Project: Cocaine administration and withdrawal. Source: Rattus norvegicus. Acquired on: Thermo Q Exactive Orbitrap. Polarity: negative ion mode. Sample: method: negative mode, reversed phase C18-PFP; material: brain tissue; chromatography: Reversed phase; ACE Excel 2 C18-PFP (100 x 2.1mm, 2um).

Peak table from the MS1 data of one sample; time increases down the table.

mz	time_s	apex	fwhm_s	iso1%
206.0	75	1.0e4	4	-
245.1	75	6.3e3	4	-
288.0	76	5.8e3	2	23
495.0	76	5.6e3	4	-
461.2	77	1.2e4	2	31
396.3	77	7.4e3	2	-
210.1	77	6.1e3	3	-
230.2	77	6.6e3	4	-
335.1	78	9.4e3	2	-
575.2	78	2.3e4	3	20
398.2	79	2.4e4	2	-
137.1	79	1.3e4	2	-
273.1	79	1.2e4	2	-
499.3	79	7.7e3	2	30
582.4	79	7.3e3	3	41
370.1	80	2.2e4	1	17
473.1	80	1.0e4	3	31
385.2	80	3.6e4	2	20
802.6	80	1.2e4	3	-
433.3	80	7.2e3	3	-
344.2	80	3.6e4	2	-
329.1	80	2.1e4	2	-
760.1	80	1.2e4	2	-
224.1	81	1.3e4	2	-
503.0	81	1.2e4	2	27
148.1	81	7.7e3	2	-
957.5	81	6.7e3	2	-
884.5	81	6.6e3	2	-
930.3	81	6.0e3	3	30
188.1	81	1.9e4	2	16
556.4	81	1.6e4	3	-
841.5	81	1.3e4	4	38
116.1	81	1.1e4	3	-
581.3	81	9.8e3	3	-
901.9	81	9.3e3	2	31
362.2	81	9.1e3	2	-
788.3	81	5.9e3	2	-
401.2	82	3.8e4	2	24
661.9	82	1.8e4	1	25
358.1	82	1.2e4	2	-
